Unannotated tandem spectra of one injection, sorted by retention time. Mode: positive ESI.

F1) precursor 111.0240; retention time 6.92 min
| mz | Height |
| ----- | ----- |
| 88.003 | 56 |
| 88.026 | 56 |
| 96.007 | 50 |
| 98.003 | 63 |
| 100.015 | 100 |
| 106.012 | 8 |

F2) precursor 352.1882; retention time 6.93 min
| mz | Height |
| ----- | ----- |
| 133.974 | 38 |
| 135.086 | 63 |
| 151.010 | 42 |
| 167.054 | 47 |
| 187.010 | 72 |
| 189.008 | 48 |
| 213.052 | 42 |
| 282.107 | 54 |
| 309.131 | 58 |
| 311.158 | 52 |
| 313.133 | 40 |
| 329.163 | 100 |
| 330.203 | 83 |
| 331.302 | 52 |

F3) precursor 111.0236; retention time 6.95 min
| mz | Height |
| ----- | ----- |
| 87.004 | 11 |
| 90.508 | 15 |
| 98.509 | 36 |
| 99.514 | 100 |
| 100.512 | 25 |
| 108.431 | 14 |
| 108.518 | 85 |
| 108.780 | 11 |
| 108.929 | 12 |

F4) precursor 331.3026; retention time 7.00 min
| mz | Height |
| ----- | ----- |
| 127.151 | 28 |
| 225.125 | 5 |
| 239.237 | 17 |
| 277.099 | 19 |
| 286.223 | 27 |
| 301.260 | 18 |
| 308.906 | 19 |
| 310.844 | 19 |
| 313.278 | 100 |
| 315.283 | 21 |
| 329.146 | 15 |
| 329.244 | 4 |
| 331.301 | 7 |

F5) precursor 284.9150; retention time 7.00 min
| mz | Height |
| ----- | ----- |
| 86.105 | 25 |
| 122.108 | 15 |
| 148.092 | 16 |
| 148.126 | 29 |
| 160.992 | 18 |
| 161.136 | 19 |
| 216.146 | 14 |
| 243.888 | 16 |
| 243.926 | 18 |
| 253.191 | 15 |
| 255.213 | 100 |
| 255.307 | 20 |
| 258.879 | 18 |
| 283.271 | 40 |

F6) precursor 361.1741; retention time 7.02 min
| mz | Height |
| ----- | ----- |
| 163.005 | 65 |
| 163.077 | 79 |
| 172.993 | 97 |
| 197.016 | 74 |
| 199.033 | 62 |
| 203.029 | 75 |
| 209.047 | 60 |
| 223.029 | 100 |
| 225.044 | 59 |
| 229.035 | 85 |
| 235.101 | 75 |
| 251.042 | 87 |
| 263.060 | 85 |
| 287.146 | 67 |

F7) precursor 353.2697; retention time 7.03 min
| mz | Height |
| ----- | ----- |
| 99.061 | 9 |
| 205.870 | 9 |
| 240.990 | 10 |
| 290.804 | 13 |
| 312.031 | 8 |
| 313.290 | 9 |
| 329.155 | 8 |
| 331.282 | 7 |
| 338.352 | 10 |
| 343.200 | 8 |
| 351.186 | 9 |
| 353.266 | 100 |

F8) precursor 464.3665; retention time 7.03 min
| mz | Height |
| ----- | ----- |
| 159.998 | 2 |
| 171.139 | 100 |
| 172.142 | 13 |
| 185.025 | 2 |
| 243.924 | 2 |
| 263.039 | 2 |
| 271.234 | 2 |
| 286.912 | 2 |
| 344.184 | 2 |
| 349.234 | 2 |
| 384.071 | 2 |
| 424.823 | 2 |
| 447.340 | 4 |
| 462.312 | 2 |

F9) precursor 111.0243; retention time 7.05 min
| mz | Height |
| ----- | ----- |
| 88.007 | 75 |
| 89.003 | 100 |
| 98.960 | 61 |
| 101.849 | 37 |

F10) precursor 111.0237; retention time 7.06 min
| mz | Height |
| ----- | ----- |
| 88.019 | 7 |
| 97.012 | 100 |
| 97.955 | 31 |
| 98.012 | 48 |
| 100.013 | 32 |
| 106.016 | 72 |
| 108.895 | 12 |
| 108.971 | 14 |
| 109.020 | 56 |

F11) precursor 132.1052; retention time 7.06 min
| mz | Height |
| ----- | ----- |
| 86.098 | 17 |
| 87.101 | 2 |
| 100.016 | 7 |
| 101.016 | 9 |
| 103.864 | 10 |
| 109.010 | 2 |
| 110.015 | 9 |
| 111.024 | 27 |
| 112.016 | 23 |
| 112.969 | 10 |
| 117.963 | 9 |
| 128.965 | 8 |
| 132.103 | 100 |

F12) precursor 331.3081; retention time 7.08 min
| mz | Height |
| ----- | ----- |
| 91.058 | 97 |
| 147.080 | 96 |
| 162.907 | 86 |
| 199.868 | 66 |
| 207.129 | 100 |
| 213.867 | 92 |
| 214.959 | 90 |
| 218.876 | 77 |
| 253.213 | 99 |
| 291.869 | 100 |
| 292.266 | 68 |
| 314.920 | 61 |
| 329.254 | 62 |

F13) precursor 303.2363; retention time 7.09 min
| mz | Height |
| ----- | ----- |
| 150.950 | 15 |
| 156.880 | 13 |
| 200.768 | 36 |
| 204.185 | 18 |
| 215.888 | 33 |
| 218.078 | 12 |
| 239.197 | 11 |
| 243.881 | 27 |
| 261.891 | 25 |
| 263.885 | 10 |
| 279.005 | 8 |
| 285.276 | 14 |
| 287.241 | 23 |
| 303.234 | 100 |

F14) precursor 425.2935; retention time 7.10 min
| mz | Height |
| ----- | ----- |
| 148.108 | 15 |
| 183.118 | 13 |
| 185.044 | 18 |
| 217.154 | 19 |
| 247.115 | 15 |
| 301.114 | 21 |
| 362.811 | 18 |
| 387.182 | 13 |
| 394.348 | 17 |
| 404.768 | 10 |
| 406.323 | 21 |
| 423.158 | 17 |
| 423.296 | 12 |
| 425.289 | 100 |

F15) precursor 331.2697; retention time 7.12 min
| mz | Height |
| ----- | ----- |
| 121.105 | 100 |
| 123.113 | 27 |
| 133.099 | 42 |
| 135.121 | 29 |
| 137.137 | 29 |
| 139.033 | 29 |
| 147.114 | 45 |
| 159.114 | 29 |
| 189.164 | 27 |
| 195.135 | 27 |
| 203.184 | 35 |
| 235.166 | 45 |
| 249.967 | 27 |
| 308.910 | 32 |

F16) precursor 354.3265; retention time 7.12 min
| mz | Height |
| ----- | ----- |
| 103.072 | 15 |
| 137.051 | 37 |
| 185.074 | 10 |
| 249.192 | 30 |
| 254.243 | 32 |
| 293.259 | 40 |
| 295.212 | 55 |
| 313.288 | 65 |
| 314.320 | 18 |
| 331.301 | 100 |
| 332.306 | 25 |

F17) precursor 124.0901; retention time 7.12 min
| mz | Height |
| ----- | ----- |
| 123.103 | 13 |
| 123.961 | 10 |
| 124.090 | 100 |

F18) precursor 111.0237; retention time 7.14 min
| mz | Height |
| ----- | ----- |
| 92.950 | 47 |
| 97.013 | 100 |
| 97.031 | 49 |
| 100.049 | 72 |
| 106.015 | 66 |

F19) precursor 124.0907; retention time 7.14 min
| mz | Height |
| ----- | ----- |
| 83.059 | 25 |
| 124.088 | 100 |

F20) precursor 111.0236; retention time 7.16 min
| mz | Height |
| ----- | ----- |
| 88.008 | 39 |
| 88.119 | 9 |
| 89.004 | 65 |
| 91.010 | 90 |
| 98.006 | 100 |
| 100.014 | 40 |
| 100.895 | 8 |
| 109.024 | 88 |
| 109.043 | 61 |

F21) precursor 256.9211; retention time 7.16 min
| mz | Height |
| ----- | ----- |
| 155.078 | 28 |
| 202.877 | 21 |
| 210.882 | 11 |
| 215.881 | 18 |
| 223.166 | 26 |
| 231.034 | 19 |
| 233.904 | 100 |
| 233.993 | 10 |
| 235.903 | 11 |
| 237.231 | 28 |
| 249.864 | 17 |
| 251.909 | 31 |

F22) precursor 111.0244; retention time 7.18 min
| mz | Height |
| ----- | ----- |
| 89.003 | 81 |
| 91.005 | 66 |
| 92.006 | 71 |
| 95.034 | 65 |
| 97.031 | 80 |
| 98.009 | 100 |
| 99.885 | 54 |
| 100.013 | 18 |
| 106.016 | 76 |
| 111.022 | 56 |

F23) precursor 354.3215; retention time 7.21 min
| mz | Height |
| ----- | ----- |
| 91.057 | 33 |
| 95.014 | 32 |
| 125.058 | 39 |
| 131.094 | 39 |
| 147.078 | 28 |
| 207.141 | 35 |
| 295.274 | 36 |
| 309.139 | 33 |
| 313.298 | 29 |
| 331.299 | 100 |
| 332.300 | 53 |
| 335.255 | 30 |
| 349.315 | 63 |
| 354.321 | 51 |

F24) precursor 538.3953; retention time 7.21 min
| mz | Height |
| ----- | ----- |
| 104.115 | 26 |
| 184.073 | 18 |
| 232.206 | 27 |
| 237.104 | 22 |
| 292.789 | 18 |
| 343.175 | 27 |
| 385.892 | 17 |
| 462.705 | 19 |
| 472.267 | 22 |
| 477.203 | 27 |
| 520.378 | 19 |
| 523.038 | 21 |
| 536.393 | 27 |
| 538.400 | 100 |

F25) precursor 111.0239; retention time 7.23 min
| mz | Height |
| ----- | ----- |
| 84.933 | 25 |
| 88.008 | 33 |
| 91.004 | 29 |
| 97.012 | 78 |
| 100.012 | 100 |
| 102.997 | 4 |
| 106.015 | 47 |
| 109.024 | 30 |
| 109.114 | 7 |

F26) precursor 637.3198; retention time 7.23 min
| mz | Height |
| ----- | ----- |
| 239.046 | 11 |
| 297.834 | 11 |
| 318.008 | 8 |
| 337.025 | 50 |
| 364.216 | 8 |
| 393.079 | 17 |
| 394.095 | 7 |
| 469.114 | 11 |
| 492.953 | 11 |
| 494.756 | 9 |
| 525.184 | 43 |
| 581.242 | 100 |
| 582.260 | 10 |
| 583.251 | 11 |

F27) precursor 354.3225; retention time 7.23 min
| mz | Height |
| ----- | ----- |
| 77.004 | 25 |
| 97.101 | 24 |
| 115.072 | 21 |
| 131.094 | 20 |
| 185.081 | 25 |
| 196.066 | 27 |
| 203.177 | 24 |
| 245.034 | 34 |
| 295.278 | 21 |
| 310.823 | 25 |
| 313.292 | 39 |
| 331.301 | 100 |
| 331.804 | 21 |
| 332.314 | 46 |

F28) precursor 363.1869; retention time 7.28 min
| mz | Height |
| ----- | ----- |
| 173.152 | 46 |
| 198.863 | 40 |
| 203.027 | 35 |
| 211.024 | 50 |
| 213.049 | 100 |
| 223.028 | 33 |
| 225.042 | 33 |
| 239.045 | 39 |
| 243.029 | 39 |
| 262.883 | 49 |
| 282.001 | 37 |
| 315.986 | 37 |
| 321.153 | 34 |
| 345.212 | 50 |

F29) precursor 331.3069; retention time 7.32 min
| mz | Height |
| ----- | ----- |
| 93.039 | 11 |
| 95.018 | 16 |
| 99.063 | 15 |
| 111.038 | 16 |
| 147.088 | 15 |
| 151.103 | 16 |
| 283.902 | 15 |
| 295.222 | 6 |
| 312.852 | 14 |
| 313.287 | 32 |
| 316.301 | 12 |
| 329.159 | 17 |
| 329.329 | 17 |
| 331.302 | 100 |

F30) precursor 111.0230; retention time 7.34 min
| mz | Height |
| ----- | ----- |
| 88.025 | 60 |
| 92.950 | 28 |
| 97.014 | 100 |
| 98.009 | 17 |
| 99.013 | 49 |
| 100.016 | 43 |
| 101.011 | 34 |
| 106.018 | 44 |
| 109.018 | 78 |

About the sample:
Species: Homo sapiens
Mass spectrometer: maXis
Study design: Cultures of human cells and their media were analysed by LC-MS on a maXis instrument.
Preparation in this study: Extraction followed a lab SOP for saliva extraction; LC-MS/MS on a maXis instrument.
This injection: material: cell culture; method: maXis
Study: Human cell cultures
Tags: cell cultures, media
